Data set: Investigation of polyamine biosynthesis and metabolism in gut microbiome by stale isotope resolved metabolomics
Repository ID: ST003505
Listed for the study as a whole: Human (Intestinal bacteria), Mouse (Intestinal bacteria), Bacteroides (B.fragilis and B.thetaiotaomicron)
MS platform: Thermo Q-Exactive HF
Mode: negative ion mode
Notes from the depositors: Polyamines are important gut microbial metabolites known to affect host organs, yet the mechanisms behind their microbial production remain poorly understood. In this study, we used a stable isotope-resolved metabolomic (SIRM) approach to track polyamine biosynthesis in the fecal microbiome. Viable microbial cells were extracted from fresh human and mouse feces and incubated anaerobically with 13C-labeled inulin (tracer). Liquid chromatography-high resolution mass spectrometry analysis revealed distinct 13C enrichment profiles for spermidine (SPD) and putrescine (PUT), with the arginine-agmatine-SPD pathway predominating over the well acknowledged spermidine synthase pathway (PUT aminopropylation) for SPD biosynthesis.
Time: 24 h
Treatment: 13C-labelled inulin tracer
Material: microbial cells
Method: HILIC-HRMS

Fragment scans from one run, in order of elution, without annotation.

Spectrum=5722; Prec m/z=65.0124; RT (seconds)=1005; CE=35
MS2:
mass=63.990, height=1.2; mass=64.004, height=0.9; mass=65.012, height=100.0

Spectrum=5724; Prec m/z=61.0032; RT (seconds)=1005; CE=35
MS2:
mass=60.991, height=100.0

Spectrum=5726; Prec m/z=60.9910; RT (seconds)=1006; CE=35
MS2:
mass=60.991, height=100.0

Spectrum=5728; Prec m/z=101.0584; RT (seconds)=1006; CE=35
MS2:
mass=56.994, height=6.5; mass=60.991, height=3.1; mass=61.986, height=2.3;
mass=101.058, height=100.0

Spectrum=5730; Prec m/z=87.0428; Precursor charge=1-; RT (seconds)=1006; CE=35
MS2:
mass=55.913, height=0.8; mass=79.058, height=0.8; mass=87.043, height=100.0

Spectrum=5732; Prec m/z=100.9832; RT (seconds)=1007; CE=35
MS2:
mass=51.045, height=5.6; mass=53.030, height=5.6; mass=56.994, height=100.0;
mass=60.991, height=30.3; mass=61.986, height=27.7; mass=79.106, height=7.0

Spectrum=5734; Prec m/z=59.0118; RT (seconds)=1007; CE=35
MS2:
mass=57.974, height=0.8; mass=59.012, height=100.0

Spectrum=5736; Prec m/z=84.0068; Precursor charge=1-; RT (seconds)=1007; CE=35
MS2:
mass=53.278, height=81.4; mass=55.737, height=73.1; mass=69.485, height=100.0

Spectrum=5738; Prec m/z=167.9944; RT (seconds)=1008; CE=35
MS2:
mass=68.994, height=100.0; mass=69.997, height=2.9

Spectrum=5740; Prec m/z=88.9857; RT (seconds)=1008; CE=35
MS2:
mass=59.012, height=3.4; mass=60.991, height=100.0; mass=73.009, height=11.0;
mass=88.986, height=70.9

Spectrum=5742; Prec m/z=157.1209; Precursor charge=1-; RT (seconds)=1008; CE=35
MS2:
mass=78.957, height=1.0; mass=90.969, height=14.8; mass=97.063, height=0.9;
mass=99.043, height=0.6; mass=113.058, height=1.7; mass=157.121, height=100.0

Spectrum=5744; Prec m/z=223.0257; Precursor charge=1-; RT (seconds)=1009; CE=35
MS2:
mass=74.988, height=3.4; mass=92.999, height=6.2; mass=149.007, height=4.6;
mass=156.940, height=0.5; mass=206.994, height=3.6; mass=223.026, height=100.0

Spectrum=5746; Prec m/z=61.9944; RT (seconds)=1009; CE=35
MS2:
mass=60.991, height=100.0; mass=61.986, height=39.1

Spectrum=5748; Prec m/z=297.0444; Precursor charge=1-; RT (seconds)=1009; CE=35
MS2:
mass=74.988, height=3.1; mass=89.040, height=1.2; mass=92.999, height=4.8;
mass=149.007, height=100.0; mass=150.007, height=6.9; mass=223.026, height=6.0;
mass=264.982, height=58.1; mass=265.983, height=9.6; mass=281.013, height=29.2;
mass=282.013, height=6.0; mass=282.993, height=10.2; mass=283.994, height=1.0;
mass=297.045, height=95.7

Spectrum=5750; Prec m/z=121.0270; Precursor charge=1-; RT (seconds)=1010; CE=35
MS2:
mass=93.032, height=100.0; mass=94.036, height=6.2; mass=94.991, height=1.4;
mass=121.027, height=42.3

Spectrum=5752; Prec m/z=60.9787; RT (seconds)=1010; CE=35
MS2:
mass=60.991, height=100.0

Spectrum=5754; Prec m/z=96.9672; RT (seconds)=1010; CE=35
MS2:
mass=78.957, height=100.0; mass=96.967, height=21.6

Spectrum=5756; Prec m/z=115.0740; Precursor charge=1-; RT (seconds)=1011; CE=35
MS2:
mass=59.012, height=1.2; mass=63.884, height=0.8; mass=71.012, height=15.9;
mass=74.003, height=0.7; mass=83.012, height=24.5; mass=115.074, height=100.0

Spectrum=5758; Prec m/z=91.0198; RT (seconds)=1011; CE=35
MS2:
mass=59.012, height=1.7; mass=59.965, height=5.3; mass=74.989, height=100.0;
mass=75.960, height=21.4; mass=75.988, height=3.9; mass=76.968, height=2.3;
mass=91.020, height=73.8

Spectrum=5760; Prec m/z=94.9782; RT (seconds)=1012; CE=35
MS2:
mass=68.996, height=0.5; mass=76.968, height=35.8; mass=77.967, height=1.4;
mass=94.978, height=100.0

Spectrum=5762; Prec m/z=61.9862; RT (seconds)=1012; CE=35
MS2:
mass=60.991, height=100.0; mass=61.986, height=40.3

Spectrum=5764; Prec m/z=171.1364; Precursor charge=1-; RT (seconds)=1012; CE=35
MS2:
mass=96.958, height=1.1; mass=99.923, height=1.0; mass=127.074, height=9.4;
mass=171.137, height=100.0

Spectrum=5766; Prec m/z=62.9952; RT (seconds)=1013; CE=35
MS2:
mass=61.986, height=100.0; mass=62.995, height=10.5

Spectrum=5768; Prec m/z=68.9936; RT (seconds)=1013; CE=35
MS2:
mass=51.950, height=0.6; mass=68.994, height=100.0

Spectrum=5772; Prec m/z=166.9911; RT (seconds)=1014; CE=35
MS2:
mass=68.994, height=100.0; mass=69.997, height=1.2; mass=166.991, height=5.7

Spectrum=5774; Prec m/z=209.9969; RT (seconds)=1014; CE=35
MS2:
mass=68.994, height=100.0; mass=86.059, height=10.1; mass=104.993, height=56.0;
mass=121.027, height=51.1; mass=138.985, height=20.4; mass=142.990, height=20.9;
mass=166.052, height=56.2; mass=166.991, height=51.0; mass=170.984, height=39.2

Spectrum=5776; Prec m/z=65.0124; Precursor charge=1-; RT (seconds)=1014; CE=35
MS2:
mass=63.991, height=1.5; mass=64.005, height=1.1; mass=65.012, height=100.0

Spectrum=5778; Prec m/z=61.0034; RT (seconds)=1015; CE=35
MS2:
mass=60.991, height=100.0

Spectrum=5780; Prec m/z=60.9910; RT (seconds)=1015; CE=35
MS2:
mass=60.991, height=100.0

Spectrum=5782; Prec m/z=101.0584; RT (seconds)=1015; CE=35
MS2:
mass=56.994, height=8.2; mass=60.991, height=3.6; mass=61.986, height=2.7;
mass=101.058, height=100.0

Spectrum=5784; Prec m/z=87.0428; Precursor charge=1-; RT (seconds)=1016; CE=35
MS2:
mass=75.537, height=3.1; mass=77.928, height=3.5; mass=87.043, height=100.0

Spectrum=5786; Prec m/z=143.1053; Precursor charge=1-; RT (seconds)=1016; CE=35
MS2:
mass=58.028, height=0.5; mass=78.998, height=1.4; mass=80.914, height=1.3;
mass=83.012, height=1.0; mass=95.058, height=0.6; mass=99.043, height=1.2;
mass=99.924, height=5.4; mass=143.105, height=100.0

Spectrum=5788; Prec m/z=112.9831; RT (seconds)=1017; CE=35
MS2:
mass=57.033, height=2.3; mass=68.994, height=100.0; mass=71.048, height=2.8;
mass=79.955, height=2.1; mass=84.019, height=1.3; mass=112.983, height=6.4

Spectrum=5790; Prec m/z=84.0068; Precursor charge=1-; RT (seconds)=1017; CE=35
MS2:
mass=73.084, height=89.5; mass=80.096, height=88.6; mass=84.007, height=100.0

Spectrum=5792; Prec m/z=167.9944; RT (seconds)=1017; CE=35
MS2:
mass=68.994, height=100.0; mass=69.997, height=2.8

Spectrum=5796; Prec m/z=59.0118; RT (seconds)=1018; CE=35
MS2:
mass=57.974, height=0.9; mass=59.012, height=100.0

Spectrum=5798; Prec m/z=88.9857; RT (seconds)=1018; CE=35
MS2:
mass=59.012, height=6.3; mass=60.991, height=100.0; mass=73.009, height=3.9;
mass=88.986, height=64.6

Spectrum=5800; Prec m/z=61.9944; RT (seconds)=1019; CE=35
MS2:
mass=60.991, height=100.0; mass=61.986, height=43.1

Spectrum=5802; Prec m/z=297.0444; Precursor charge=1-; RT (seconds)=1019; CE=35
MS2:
mass=74.988, height=3.0; mass=89.041, height=1.1; mass=92.999, height=3.6;
mass=149.007, height=96.1; mass=150.007, height=7.0; mass=223.026, height=5.5;
mass=264.982, height=52.5; mass=265.982, height=9.6; mass=281.013, height=29.9;
mass=282.014, height=5.2; mass=282.992, height=9.4; mass=283.993, height=2.1;
mass=297.045, height=100.0

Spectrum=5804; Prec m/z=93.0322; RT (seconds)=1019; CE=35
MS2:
mass=65.038, height=1.3; mass=73.009, height=3.2; mass=74.988, height=1.9;
mass=75.988, height=2.1; mass=76.985, height=5.0; mass=93.032, height=100.0

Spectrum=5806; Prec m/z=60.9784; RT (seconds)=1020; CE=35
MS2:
mass=60.991, height=100.0

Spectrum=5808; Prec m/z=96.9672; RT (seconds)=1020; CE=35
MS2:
mass=78.957, height=100.0; mass=79.955, height=1.1; mass=96.967, height=21.1

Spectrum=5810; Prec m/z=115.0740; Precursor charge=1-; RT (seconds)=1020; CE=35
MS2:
mass=56.956, height=0.5; mass=59.012, height=1.2; mass=71.012, height=14.2;
mass=71.048, height=0.8; mass=82.020, height=0.6; mass=83.012, height=23.0;
mass=84.015, height=0.6; mass=115.074, height=100.0

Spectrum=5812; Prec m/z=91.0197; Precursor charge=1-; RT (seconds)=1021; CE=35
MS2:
mass=59.965, height=4.6; mass=74.989, height=100.0; mass=75.960, height=2.9;
mass=75.988, height=4.0; mass=91.020, height=24.3

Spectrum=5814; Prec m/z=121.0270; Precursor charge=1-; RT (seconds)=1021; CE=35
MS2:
mass=93.032, height=100.0; mass=94.036, height=5.8; mass=94.991, height=1.4;
mass=121.027, height=39.2

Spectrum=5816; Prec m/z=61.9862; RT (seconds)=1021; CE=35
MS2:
mass=60.991, height=100.0; mass=61.986, height=45.1

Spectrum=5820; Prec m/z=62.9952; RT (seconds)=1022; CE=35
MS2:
mass=61.986, height=100.0; mass=62.995, height=10.0

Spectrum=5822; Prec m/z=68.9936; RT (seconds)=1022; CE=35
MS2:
mass=68.012, height=1.0; mass=68.994, height=100.0

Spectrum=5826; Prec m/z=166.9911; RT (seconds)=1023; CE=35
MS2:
mass=68.994, height=100.0; mass=69.997, height=1.1; mass=166.991, height=5.5

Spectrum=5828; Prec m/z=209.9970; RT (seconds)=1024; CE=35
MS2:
mass=68.993, height=100.0; mass=86.059, height=18.6; mass=104.994, height=29.3;
mass=121.027, height=71.3; mass=135.954, height=15.8; mass=142.990, height=21.0;
mass=166.052, height=89.3; mass=166.991, height=74.5; mass=170.985, height=51.2

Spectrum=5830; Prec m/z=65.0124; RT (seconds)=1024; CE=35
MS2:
mass=63.991, height=1.8; mass=64.005, height=0.6; mass=65.012, height=100.0

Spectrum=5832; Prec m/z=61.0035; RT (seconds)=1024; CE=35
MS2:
mass=60.991, height=100.0

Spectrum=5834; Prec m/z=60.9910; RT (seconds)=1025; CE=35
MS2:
mass=60.991, height=100.0

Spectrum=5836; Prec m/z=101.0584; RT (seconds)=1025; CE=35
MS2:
mass=56.994, height=8.6; mass=57.032, height=0.7; mass=60.991, height=2.8;
mass=61.986, height=3.2; mass=101.058, height=100.0

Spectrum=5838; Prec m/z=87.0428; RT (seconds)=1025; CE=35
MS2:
mass=85.997, height=1.8; mass=86.022, height=1.4; mass=87.006, height=1.5;
mass=87.043, height=100.0

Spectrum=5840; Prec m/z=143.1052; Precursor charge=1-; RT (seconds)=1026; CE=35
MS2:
mass=65.996, height=0.8; mass=71.011, height=0.6; mass=78.998, height=2.2;
mass=79.955, height=0.5; mass=80.914, height=0.5; mass=83.012, height=0.6;
mass=99.043, height=1.0; mass=99.924, height=3.8; mass=143.105, height=100.0

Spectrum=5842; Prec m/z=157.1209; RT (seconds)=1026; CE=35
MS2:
mass=78.957, height=0.7; mass=90.969, height=15.0; mass=97.063, height=0.9;
mass=113.058, height=0.7; mass=128.963, height=0.7; mass=157.121, height=100.0

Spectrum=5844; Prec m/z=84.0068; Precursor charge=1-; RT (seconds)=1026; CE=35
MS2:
mass=66.000, height=97.4; mass=73.024, height=100.0

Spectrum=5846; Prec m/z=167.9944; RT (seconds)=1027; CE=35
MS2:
mass=68.994, height=100.0; mass=69.997, height=3.1

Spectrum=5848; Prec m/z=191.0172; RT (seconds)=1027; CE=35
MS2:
mass=57.032, height=4.5; mass=73.027, height=19.9; mass=75.043, height=9.5;
mass=85.027, height=35.5; mass=87.006, height=45.1; mass=111.006, height=100.0;
mass=112.010, height=7.7; mass=120.043, height=10.9; mass=121.027, height=6.4;
mass=129.017, height=5.6; mass=164.033, height=4.5; mass=164.937, height=5.1;
mass=180.041, height=5.1; mass=191.018, height=14.7
